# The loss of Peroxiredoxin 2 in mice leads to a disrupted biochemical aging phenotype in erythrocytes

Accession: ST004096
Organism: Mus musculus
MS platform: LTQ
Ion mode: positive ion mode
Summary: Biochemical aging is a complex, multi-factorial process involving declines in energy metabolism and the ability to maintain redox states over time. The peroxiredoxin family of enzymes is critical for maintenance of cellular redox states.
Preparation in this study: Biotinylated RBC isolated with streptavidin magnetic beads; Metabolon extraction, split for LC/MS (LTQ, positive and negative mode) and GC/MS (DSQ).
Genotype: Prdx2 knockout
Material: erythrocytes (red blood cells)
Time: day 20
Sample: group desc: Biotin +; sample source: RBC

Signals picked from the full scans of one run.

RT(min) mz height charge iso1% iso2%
0.54 151.0 1.6e5 - - -
0.54 166.9 1.1e5 - - -
0.55 105.0 1.1e5 1 15 -
0.57 147.1 1.8e5 1 17 -
0.61 446.8 1.4e5 - - -
0.61 514.7 1.0e5 1 16 -
0.62 734.5 1.1e5 1 14 24
0.62 666.6 1.1e5 - - -
0.62 137.0 1.0e5 - - -
0.63 750.5 1.1e5 1 27 28
0.63 478.7 2.5e5 1 12 29
0.63 546.6 2.2e5 1 19 24
0.63 530.6 1.9e5 - - -
0.63 630.6 1.9e5 1 27 -
0.63 494.7 1.8e5 - - -
0.63 614.6 1.7e5 1 27 -
0.63 682.5 1.7e5 1 21 28
0.63 378.7 1.6e5 1 14 -
0.63 125.0 1.1e5 - - -
0.63 426.7 1.0e5 - - -
0.63 714.5 1.0e5 1 22 -
0.63 782.5 9.1e4 1 29 -
0.63 358.8 8.4e4 1 9 -
0.64 107.0 1.2e6 1 3 9
0.64 190.9 7.1e5 1 5 18
0.64 123.0 5.6e5 - - -
0.64 242.9 4.5e5 1 5 15
0.64 326.7 4.3e5 - - -
0.64 258.8 4.1e5 - - -
0.64 152.8 4.0e5 - - -
0.64 168.8 3.9e5 - - -
0.64 310.8 3.3e5 1 5 -
0.64 159.0 3.1e5 - - -
0.64 342.7 2.6e5 1 8 28
0.64 227.0 2.4e5 - - -
0.64 410.7 2.4e5 - - -
0.64 462.7 2.3e5 1 13 21
0.64 274.9 2.2e5 - - -
0.64 206.9 1.9e5 1 14 -
0.64 562.6 1.8e5 1 22 -
